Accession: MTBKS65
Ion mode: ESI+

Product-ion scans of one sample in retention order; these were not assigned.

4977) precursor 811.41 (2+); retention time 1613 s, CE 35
peak_mz:
665.83 666.46 680.11 680.97 722.61 727.64 736.62 737.44 788.12 788.90 793.62 801.74 1065.47 1164.52 1165.57 1166.56 1221.57 1222.66
Height:
6 8 48 9 13 5 100 18 18 5 8 5 7 15 11 4 7 5

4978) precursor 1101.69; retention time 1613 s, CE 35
peak_mz:
339.27 357.25 391.23 485.27 486.30 504.27 607.39 647.28 665.26 891.34 892.25 970.40 988.36 1043.41 1073.62 1083.67
Height:
6 3 3 19 8 5 10 37 100 6 5 6 4 18 3 37

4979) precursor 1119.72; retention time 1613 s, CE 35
peak_mz:
501.47 616.56 768.77 827.61 923.01 957.63 1015.65 1061.86
Height:
17 19 19 55 40 45 100 98

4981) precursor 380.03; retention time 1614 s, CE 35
peak_mz:
311.94
Height:
100

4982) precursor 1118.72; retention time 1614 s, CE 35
peak_mz:
807.98 872.34 1091.61 1100.20
Height:
64 100 20 59

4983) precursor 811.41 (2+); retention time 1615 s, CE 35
peak_mz:
666.12 680.12 681.00 722.70 728.06 736.63 737.56 787.86 788.53 793.29 793.97 801.73 1065.45 1066.50 1164.57 1165.62 1221.59 1222.59
Height:
10 43 10 11 5 100 14 9 15 7 4 4 6 5 15 12 6 5

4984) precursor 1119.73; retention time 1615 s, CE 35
peak_mz:
781.18 811.30 929.83 942.29 957.48 1051.06 1091.74
Height:
13 22 36 7 44 100 7

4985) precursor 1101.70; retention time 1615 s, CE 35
peak_mz:
339.21 485.30 486.32 504.29 598.48 607.33 647.31 665.28 745.32 834.52 891.29 892.24 970.48 988.37 1043.40 1083.58
Height:
5 18 6 5 4 8 34 100 3 3 6 7 6 4 19 27

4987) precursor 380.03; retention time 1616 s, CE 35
peak_mz:
311.90
Height:
100

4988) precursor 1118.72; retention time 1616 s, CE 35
peak_mz:
860.06 927.30 1029.92 1090.37 1109.81
Height:
100 23 53 28 18

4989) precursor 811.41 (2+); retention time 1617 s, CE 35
peak_mz:
666.11 679.95 680.66 722.83 723.60 728.13 736.73 737.53 788.39 793.27 794.03 801.78 1065.41 1066.44 1164.52 1165.53 1221.76 1222.66
Height:
14 23 33 14 4 5 100 20 23 5 6 5 4 5 10 14 4 6

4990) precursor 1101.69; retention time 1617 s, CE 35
peak_mz:
339.14 391.27 485.29 486.28 514.25 607.26 647.28 665.30 891.38 892.43 970.51 988.43 1043.46 1073.60 1083.70
Height:
5 3 18 7 3 11 31 100 8 6 7 6 18 4 26

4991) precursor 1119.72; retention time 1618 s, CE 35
peak_mz:
705.19 747.35 748.44 784.58 810.42 1036.68
Height:
93 54 58 100 21 84

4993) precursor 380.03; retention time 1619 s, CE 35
peak_mz:
311.94
Height:
100

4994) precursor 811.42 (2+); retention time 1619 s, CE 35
peak_mz:
666.16 679.80 680.45 681.45 722.74 728.08 736.28 736.98 737.95 788.25 789.05 793.58 994.50 1065.51 1066.49 1164.59 1165.55 1222.54
Height:
14 14 51 4 15 5 29 100 4 17 5 10 4 6 8 12 14 5

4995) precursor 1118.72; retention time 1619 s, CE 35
peak_mz:
583.40 938.15 956.40 1000.06 1004.58
Height:
94 100 86 62 26

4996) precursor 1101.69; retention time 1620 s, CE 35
peak_mz:
339.30 391.20 485.29 486.23 504.32 607.31 632.43 647.36 665.29 891.43 892.45 970.33 988.46 1043.37 1083.54
Height:
5 3 17 10 4 12 5 29 100 8 8 3 6 19 34

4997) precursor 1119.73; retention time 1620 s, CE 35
peak_mz:
711.14 868.14 909.95 972.59 1046.64 1069.46 1101.15
Height:
98 78 83 20 36 49 100

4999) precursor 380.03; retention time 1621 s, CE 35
peak_mz:
311.93
Height:
100

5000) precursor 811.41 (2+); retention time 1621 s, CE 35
peak_mz:
666.16 666.98 680.15 681.04 722.89 736.66 737.46 788.24 788.91 792.89 793.77 801.76 1065.48 1066.50 1164.52 1165.53 1221.64 1222.63
Height:
15 4 58 9 14 100 24 16 5 4 12 6 6 5 14 15 7 6

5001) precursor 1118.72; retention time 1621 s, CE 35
peak_mz:
485.14 1055.77 1082.41 1100.24 1103.12
Height:
75 100 50 96 27

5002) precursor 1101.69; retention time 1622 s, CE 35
peak_mz:
339.21 372.17 391.13 485.25 486.20 607.22 647.35 665.33 745.48 891.41 892.43 970.35 988.36 1043.42 1083.60
Height:
6 3 4 16 10 9 28 100 3 6 8 7 4 15 32

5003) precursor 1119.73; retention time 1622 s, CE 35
peak_mz:
485.41 547.03 665.53 666.14 796.62 948.42 957.09 1057.14 1100.11
Height:
12 5 9 17 17 17 48 56 100

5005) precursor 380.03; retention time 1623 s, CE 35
peak_mz:
311.93
Height:
100

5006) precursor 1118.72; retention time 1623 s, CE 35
peak_mz:
427.03 614.62 721.45 768.65 792.29 874.03 1060.63 1064.24
Height:
79 81 72 22 36 33 55 100

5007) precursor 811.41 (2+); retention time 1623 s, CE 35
peak_mz:
665.77 666.46 680.12 680.97 722.73 736.59 737.51 788.13 789.01 793.17 793.79 801.73 1065.50 1066.54 1164.57 1165.55 1221.59 1222.56
Height:
4 9 46 9 10 100 18 20 4 4 4 7 5 5 13 9 6 5

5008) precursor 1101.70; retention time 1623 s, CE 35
peak_mz:
339.23 391.26 485.36 486.34 504.37 514.33 598.34 607.37 647.44 665.27 745.36 891.42 892.31 970.50 988.50 1043.53 1073.34 1083.51
Height:
5 5 17 7 4 3 4 10 20 100 3 8 7 4 5 16 3 29

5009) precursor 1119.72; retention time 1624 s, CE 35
peak_mz:
560.30 569.39 750.62 800.45 814.37 871.31 1026.30 1089.49
Height:
80 100 19 23 23 29 54 29

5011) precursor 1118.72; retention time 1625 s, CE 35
peak_mz:
576.02 645.33 664.28 762.34 892.42 909.03 1043.71 1103.74
Height:
12 17 20 45 100 61 67 33

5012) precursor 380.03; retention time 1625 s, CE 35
peak_mz:
311.89
Height:
100
